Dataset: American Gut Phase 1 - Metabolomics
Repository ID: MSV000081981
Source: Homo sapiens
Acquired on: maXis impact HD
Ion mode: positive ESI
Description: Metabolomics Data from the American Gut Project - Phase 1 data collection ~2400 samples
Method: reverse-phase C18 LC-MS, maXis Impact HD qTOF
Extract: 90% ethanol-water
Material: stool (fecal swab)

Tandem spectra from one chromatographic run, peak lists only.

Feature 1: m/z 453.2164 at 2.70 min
peak 451.2152 100
peak 453.2100 10
peak 393.2105 10

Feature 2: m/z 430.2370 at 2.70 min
peak 415.2531 100
peak 133.0849 40
peak 89.0576 34
peak 177.1110 14
peak 416.2568 12
peak 221.1395 7
peak 103.0374 6

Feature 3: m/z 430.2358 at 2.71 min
peak 415.2490 100
peak 89.0584 45
peak 133.0851 37
peak 177.1122 21
peak 103.0376 16
peak 416.2515 12
peak 221.1376 7
peak 327.1989 7
peak 283.1764 6
peak 148.0603 6
peak 175.0984 5

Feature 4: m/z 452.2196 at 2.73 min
peak 393.2131 100
peak 452.2136 84
peak 450.2000 17
peak 147.0195 13
peak 202.8941 13
peak 139.0311 13
peak 193.1553 12
peak 402.2076 12
peak 170.0914 10
peak 223.0286 10
peak 189.0885 9
peak 220.1327 9
peak 359.2437 9
peak 449.2007 8

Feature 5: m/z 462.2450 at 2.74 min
peak 103.0371 100
peak 443.2109 69
peak 460.2370 54
peak 407.1884 47
peak 147.0648 27
peak 397.2103 27
peak 235.1163 22
peak 191.0904 20
peak 444.2138 15
peak 279.1421 14
peak 89.0581 12
peak 133.0823 11
peak 339.2009 11
peak 398.2121 9

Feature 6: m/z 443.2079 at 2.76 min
peak 103.0382 100
peak 147.0627 20
peak 235.1127 20
peak 89.0583 19
peak 175.0949 17
peak 207.1224 11
peak 131.0650 11
peak 269.1506 11
peak 133.0878 11
peak 191.0894 10
peak 105.0325 10
peak 201.1245 10
peak 383.2280 9
peak 397.2088 9

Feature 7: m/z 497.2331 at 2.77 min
peak 497.2382 100
peak 495.2390 23
peak 174.0250 7
peak 330.9051 7
peak 398.8868 7
peak 420.9767 7
peak 437.1862 6
peak 218.1136 6
peak 471.1129 6
peak 215.0592 6
peak 331.1439 6
peak 354.8808 6
peak 466.5355 6
peak 331.0092 5

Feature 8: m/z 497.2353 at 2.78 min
peak 495.2403 100
peak 497.2325 41
peak 437.2382 9

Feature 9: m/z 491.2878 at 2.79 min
peak 473.2583 100
peak 103.0367 56
peak 89.0578 30
peak 474.2633 30
peak 133.0821 26
peak 177.1089 24
peak 491.2922 19
peak 437.2407 14
peak 221.1328 13
peak 147.0619 11
peak 235.1196 10
peak 265.1723 10
peak 87.0430 9
peak 269.1635 9

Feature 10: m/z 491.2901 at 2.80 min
peak 473.2599 100
peak 103.0376 40
peak 474.2602 29
peak 89.0584 21
peak 491.2917 21
peak 133.0845 16
peak 177.1096 16
peak 235.1135 10
peak 437.2373 9
peak 221.1324 9
peak 323.1658 9
peak 427.2584 8
peak 87.0429 8
peak 147.0682 8

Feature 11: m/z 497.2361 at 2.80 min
peak 495.2413 100
peak 437.2343 13
peak 497.2369 12

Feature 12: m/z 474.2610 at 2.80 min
peak 459.2785 100
peak 89.0585 38
peak 133.0841 34
peak 460.2816 20
peak 177.1099 17
peak 221.1398 8
peak 327.1981 4

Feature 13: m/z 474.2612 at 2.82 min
peak 459.2780 100
peak 133.0844 42
peak 177.1113 31
peak 89.0571 29
peak 103.0369 25
peak 265.1621 16
peak 460.2800 16
peak 87.0421 8
peak 327.2026 6
peak 219.1295 6
peak 371.2287 6
peak 191.0912 5
peak 221.1320 5
peak 322.2051 5

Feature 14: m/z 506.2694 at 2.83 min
peak 504.2660 100
peak 103.0372 66
peak 487.2374 54
peak 451.2138 26
peak 191.0891 23
peak 393.2086 17
peak 147.0648 17
peak 441.2332 16
peak 235.1154 13
peak 279.1436 12
peak 89.0565 7
peak 133.0856 7
peak 177.1112 7
peak 251.1488 6

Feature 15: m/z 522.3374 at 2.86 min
peak 503.3058 100
peak 520.3319 88
peak 133.0844 40
peak 89.0585 31
peak 504.3101 23
peak 177.1103 21
peak 221.1368 5
peak 522.3382 5
peak 505.3104 4

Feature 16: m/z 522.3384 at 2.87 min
peak 503.3061 100
peak 520.3319 94
peak 133.0841 47
peak 89.0582 37
peak 504.3081 22
peak 177.1107 17
peak 221.1373 9
peak 505.3142 7
peak 309.1915 6
peak 522.3407 4
peak 265.1602 4

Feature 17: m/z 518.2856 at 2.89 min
peak 503.3065 100
peak 133.0840 41
peak 89.0582 34
peak 177.1109 23
peak 504.3099 21
peak 309.1850 5
peak 415.2557 4

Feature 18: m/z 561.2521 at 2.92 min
peak 547.3335 100
peak 89.0584 57
peak 133.0844 56
peak 177.1090 23
peak 221.1374 12
peak 548.3326 12
peak 561.2491 10
peak 87.0426 9
peak 353.2118 6
peak 178.1158 5
peak 90.0616 4
peak 548.2983 4

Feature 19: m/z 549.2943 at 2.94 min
peak 547.3323 100
peak 133.0836 74
peak 177.1099 54
peak 89.0589 53
peak 103.0377 39
peak 531.2675 28
peak 221.1367 26
peak 549.2962 22
peak 191.0901 11
peak 235.1149 9
peak 265.1635 8
peak 532.2655 8
peak 283.1742 8
peak 131.0674 8

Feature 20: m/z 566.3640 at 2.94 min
peak 564.3582 100
peak 547.3318 68
peak 133.0846 45
peak 89.0582 40
peak 177.1102 17
peak 548.3358 17
peak 566.3713 6
peak 549.3356 5
peak 87.0418 4

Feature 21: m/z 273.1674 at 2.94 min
peak 273.1643 100
peak 192.9081 11
peak 133.0810 9
peak 254.0857 9
peak 148.9823 8
peak 89.0508 7
peak 168.0818 7
peak 187.0989 7
peak 189.1559 6
peak 242.0478 6
peak 186.0889 5
peak 162.9761 5

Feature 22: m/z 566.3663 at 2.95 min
peak 564.3583 100
peak 547.3320 58
peak 133.0842 21
peak 89.0587 19
peak 548.3378 14
peak 177.1107 8
peak 566.3650 6
peak 221.1346 4

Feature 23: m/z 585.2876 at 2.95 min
peak 583.2939 100
peak 585.2871 41
peak 525.2883 22
peak 526.2841 5
peak 302.8739 4

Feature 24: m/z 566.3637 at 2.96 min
peak 564.3587 100
peak 547.3320 56
peak 133.0846 36
peak 89.0584 30
peak 548.3361 15
peak 177.1095 9
peak 221.1359 8
peak 566.3644 4

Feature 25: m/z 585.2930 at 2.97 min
peak 583.2919 100
peak 585.2870 17
peak 525.2872 13
peak 526.2864 5

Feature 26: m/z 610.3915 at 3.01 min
peak 608.3847 100
peak 591.3574 38
peak 133.0845 26
peak 89.0585 24
peak 592.3645 12
peak 177.1109 11
peak 610.3907 7
peak 87.0432 4

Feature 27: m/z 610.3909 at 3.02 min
peak 608.3853 100
peak 591.3589 39
peak 133.0844 28
peak 89.0585 28
peak 592.3626 10
peak 177.1117 8
peak 610.3921 8

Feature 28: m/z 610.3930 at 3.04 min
peak 608.3859 100
peak 591.3577 35
peak 89.0587 28
peak 133.0851 27
peak 592.3622 16
peak 177.1110 12
peak 610.3949 8
peak 221.1357 5

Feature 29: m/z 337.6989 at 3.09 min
peak 89.0587 100
peak 166.0887 93
peak 329.1917 77
peak 133.0854 69
peak 210.1145 49
peak 144.0767 45
peak 188.0989 44
peak 134.0900 44
peak 251.0788 32
peak 131.0643 31
peak 261.1325 23
peak 177.1074 21
peak 277.0918 19
peak 207.0560 18

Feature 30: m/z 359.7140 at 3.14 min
peak 89.0589 100
peak 144.0773 69
peak 351.2004 59
peak 133.0847 54
peak 210.1146 50
peak 166.0887 49
peak 188.1033 34
peak 340.7119 26
peak 254.1382 23
peak 177.1121 17
peak 351.6998 14
peak 352.2022 10
peak 90.0622 10
peak 260.0943 8

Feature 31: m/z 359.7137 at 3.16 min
peak 166.0892 100
peak 89.0580 99
peak 188.1019 85
peak 351.2004 72
peak 133.0849 57
peak 144.0761 46
peak 210.1168 44
peak 177.1096 42
peak 340.7119 35
peak 232.1256 24
peak 218.0934 16
peak 341.2159 16
peak 254.1375 16
peak 134.0892 14

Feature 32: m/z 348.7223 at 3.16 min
peak 89.0588 100
peak 133.0836 69
peak 177.1095 41
peak 155.0996 32
peak 199.1286 14
peak 102.0676 10
peak 162.9702 9
peak 221.1350 9
peak 318.1985 8
peak 151.0866 8
peak 166.0907 8
peak 188.1022 7
peak 142.0926 7
peak 80.0525 6

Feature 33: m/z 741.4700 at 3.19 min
peak 133.0839 100
peak 741.4663 76
peak 89.0587 63
peak 723.4355 51
peak 724.4411 19
peak 177.1124 18
peak 90.0621 13
peak 221.1319 12
peak 87.0458 9
peak 264.8743 7
peak 428.9674 6
peak 724.3689 6
peak 288.8691 6
peak 436.3812 6

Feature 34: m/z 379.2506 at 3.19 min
peak 89.0585 100
peak 177.1095 62
peak 133.0840 47
peak 362.2177 38
peak 243.1455 19
peak 188.1045 17
peak 221.1320 14
peak 199.1172 14
peak 265.1638 13
peak 80.0544 11
peak 234.1478 11
peak 340.2082 11
peak 144.0748 11
peak 178.1159 11

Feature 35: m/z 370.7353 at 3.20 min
peak 89.0584 100
peak 133.0842 86
peak 177.1104 64
peak 155.0991 35
peak 362.2184 29
peak 243.1491 22
peak 221.1373 21
peak 166.0872 17
peak 369.1779 16
peak 102.0655 14
peak 199.1231 12
peak 175.0941 10
peak 80.0534 8
peak 145.9362 8

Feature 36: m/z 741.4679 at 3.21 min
peak 741.4684 100
peak 133.0839 74
peak 89.0585 70
peak 723.4346 56
peak 177.1098 26
peak 724.4403 9
peak 178.1171 8
peak 113.0547 7
peak 221.1418 6
peak 175.0998 6
peak 265.1628 5
peak 738.3915 5
peak 113.8703 5
peak 177.0894 5

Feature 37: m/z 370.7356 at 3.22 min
peak 133.0836 100
peak 89.0582 93
peak 177.1124 76
peak 221.1365 35
peak 362.2183 32
peak 199.1272 22
peak 124.0795 18
peak 146.0948 18
peak 102.0670 16
peak 349.0048 14
peak 144.0764 12
peak 111.0720 11
peak 155.0967 11
peak 309.1939 11

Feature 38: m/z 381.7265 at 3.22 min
peak 89.0583 100
peak 133.0847 93
peak 144.0756 45
peak 373.2168 45
peak 177.1105 43
peak 210.1126 42
peak 178.1166 22
peak 188.1033 19
peak 362.7281 18
peak 146.0949 18
peak 373.7096 17
peak 166.0876 17
peak 293.1110 15
peak 362.2109 14

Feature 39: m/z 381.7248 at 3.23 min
peak 133.0842 100
peak 166.0905 87
peak 89.0580 75
peak 373.2153 71
peak 232.1293 59
peak 155.0992 54
peak 188.1022 43
peak 177.1099 39
peak 210.1071 31
peak 371.2353 24
peak 146.0981 21
peak 362.7197 21
peak 221.1313 19
peak 283.1703 17

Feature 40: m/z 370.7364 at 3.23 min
peak 89.0590 100
peak 133.0847 39
peak 155.1010 35
peak 177.1112 35
peak 175.0962 22
peak 199.1211 18
peak 358.0023 17
peak 124.0818 11
peak 80.0536 10
peak 362.2175 10
peak 102.0677 9
peak 222.1470 9
peak 134.0897 9
peak 146.0891 9

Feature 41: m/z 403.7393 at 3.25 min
peak 133.0844 100
peak 89.0588 60
peak 395.2293 54
peak 177.1111 43
peak 188.1013 35
peak 166.0894 32
peak 384.2452 25
peak 384.7376 20
peak 232.1283 18
peak 210.1104 17
peak 199.1228 15
peak 134.0868 14
peak 144.0771 14
peak 254.1380 14

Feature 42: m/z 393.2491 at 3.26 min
peak 133.0851 100
peak 177.1100 88
peak 89.0581 59
peak 221.1362 38
peak 384.2388 33
peak 144.0761 30
peak 155.0979 26
peak 265.1619 23
peak 80.0537 23
peak 199.1243 22
peak 384.7333 14
peak 107.0735 12
peak 190.1180 11
peak 102.0673 11

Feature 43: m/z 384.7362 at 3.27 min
peak 133.0835 100
peak 89.0580 69
peak 155.0982 53
peak 177.1118 52
peak 102.0673 44
peak 80.0544 41
peak 124.0783 28
peak 168.1093 21
peak 103.0373 13
peak 90.0597 13
peak 199.1253 13
peak 96.0681 12
peak 239.1448 11
peak 186.1189 9

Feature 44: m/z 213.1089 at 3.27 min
peak 213.1089 100
peak 143.9921 14
peak 166.0479 10
peak 184.1366 10
peak 195.0684 9
peak 107.0694 8
peak 170.8542 7
peak 158.0328 6
peak 133.0943 6

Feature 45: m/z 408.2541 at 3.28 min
peak 406.2190 100
peak 406.7254 29
peak 89.0608 20
peak 177.1138 19
peak 265.1671 15
peak 133.0806 14
peak 87.0433 14
peak 243.1549 12
peak 266.2569 8
peak 146.0909 7
peak 232.0896 6
peak 329.1920 6
peak 371.1707 6
peak 220.9125 6

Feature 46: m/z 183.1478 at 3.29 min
peak 156.1364 100
peak 183.1494 59
peak 159.9672 16
peak 98.9866 13
peak 97.9676 11
peak 85.0632 10
peak 113.9598 9
peak 141.9549 9
peak 157.1388 6
peak 166.0526 6
peak 115.9777 5
peak 137.1328 5
peak 168.0667 4
peak 156.1109 4

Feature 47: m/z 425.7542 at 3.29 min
peak 89.0583 100
peak 133.0850 74
peak 417.2438 72
peak 232.1298 68
peak 177.1083 62
peak 221.1377 43
peak 406.2535 32
peak 166.0926 30
peak 254.1443 24
peak 265.1665 22
peak 80.0517 18
peak 417.7466 17
peak 188.1018 16
peak 406.7482 16

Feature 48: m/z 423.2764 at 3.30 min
peak 133.0835 100
peak 89.0574 95
peak 414.7639 45
peak 221.1390 37
peak 406.2460 28
peak 177.1132 26
peak 166.0889 26
peak 417.2335 25
peak 415.2633 17
peak 407.2442 17
peak 155.0960 15
peak 243.1500 15
peak 384.2350 15
peak 188.1049 14

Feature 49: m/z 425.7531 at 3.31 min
peak 133.0849 100
peak 89.0586 85
peak 177.1111 83
peak 417.2391 62
peak 166.0903 44
peak 199.1265 40
peak 210.1147 31
peak 232.1283 29
peak 188.1042 25
peak 221.1372 23
peak 417.7453 22
peak 144.0751 20
peak 265.1642 19
peak 406.7562 14

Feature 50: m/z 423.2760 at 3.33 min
peak 133.0851 100
peak 89.0587 93
peak 417.2451 58
peak 406.2466 56
peak 221.1387 52
peak 406.7524 42
peak 177.1143 36
peak 199.1202 30
peak 414.7632 28
peak 254.1433 25
peak 155.0995 23
peak 403.2102 23
peak 232.1262 22
peak 210.1182 22

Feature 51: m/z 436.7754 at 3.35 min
peak 89.0576 100
peak 133.0840 96
peak 435.2185 57
peak 177.1102 51
peak 199.1238 40
peak 221.1391 33
peak 155.0979 32
peak 243.1501 26
peak 428.2682 21
peak 144.0749 20
peak 166.0866 19
peak 210.1112 14
peak 188.1026 12
peak 287.1740 12

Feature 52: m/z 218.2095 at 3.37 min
peak 218.2100 100
peak 200.1985 5
peak 156.1781 3
peak 88.0756 3
peak 135.0317 3
peak 212.9481 3
peak 132.9375 2
peak 131.0701 2
peak 92.9869 2
peak 175.1874 1
peak 89.0614 1
peak 95.0133 1

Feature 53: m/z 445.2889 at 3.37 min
peak 89.0589 100
peak 177.1119 68
peak 428.2667 65
peak 133.0836 51
peak 221.1349 45
peak 188.1040 33
peak 439.2523 26
peak 436.7745 25
peak 210.1158 24
peak 243.1493 24
peak 428.7645 21
peak 144.0746 21
peak 437.7778 19
peak 265.1602 18

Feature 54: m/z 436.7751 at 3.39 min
peak 89.0577 100
peak 177.1097 69
peak 221.1333 48
peak 133.0838 45
peak 243.1480 39
peak 428.2674 30
peak 124.0790 28
peak 103.0381 26
peak 102.0659 26
peak 155.0978 23
peak 166.0931 19
peak 435.2448 19
peak 171.9910 16
peak 164.1020 13

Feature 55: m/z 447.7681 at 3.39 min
peak 89.0583 100
peak 133.0837 99
peak 177.1092 88
peak 193.0480 48
peak 439.7585 29
peak 439.2469 28
peak 221.1410 28
peak 199.1248 28
peak 103.0377 26
peak 80.0548 24
peak 436.7731 23
peak 142.0927 23
peak 173.0798 22
peak 155.0943 21

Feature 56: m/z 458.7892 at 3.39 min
peak 133.0846 100
peak 89.0582 95
peak 177.1117 45
peak 199.1220 27
peak 221.1363 25
peak 450.2711 22
peak 243.1510 18
peak 265.1645 13
peak 87.0417 13
peak 166.0903 12
peak 457.2258 12
peak 155.0986 12
peak 327.2049 8
peak 144.0823 7

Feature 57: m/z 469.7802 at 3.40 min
peak 89.0592 100
peak 133.0840 64
peak 177.1103 39
peak 461.2663 37
peak 458.7886 33
peak 450.2749 29
peak 461.7682 29
peak 188.1019 23
peak 221.1345 18
peak 166.0905 18
peak 450.7756 15
peak 469.7817 15
peak 254.1378 14
peak 232.1322 12

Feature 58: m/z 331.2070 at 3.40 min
peak 331.2087 100
peak 329.1916 15
peak 161.0704 5
peak 312.2594 4
peak 288.9571 3
peak 164.8694 3
peak 237.0944 3
peak 250.0644 3
peak 329.1306 3
peak 156.9957 3
peak 151.9771 2
peak 223.0184 2
peak 254.8700 2
peak 255.1131 2

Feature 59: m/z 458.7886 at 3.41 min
peak 89.0582 100
peak 177.1106 84
peak 133.0834 62
peak 221.1375 36
peak 199.1241 35
peak 265.1642 23
peak 155.0997 19
peak 457.2477 18
peak 124.0784 17
peak 243.1509 15
peak 175.0936 15
peak 450.2788 14
peak 80.0532 10
peak 144.0766 10

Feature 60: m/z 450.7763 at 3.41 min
peak 89.0586 100
peak 133.0852 67
peak 177.1098 44
peak 199.1229 43
peak 155.0982 38
peak 221.1324 27
peak 124.0804 17
peak 102.0695 14
peak 134.0877 11
peak 190.1232 11
peak 168.1077 9
peak 243.1527 9
peak 103.0359 8
peak 107.0651 8
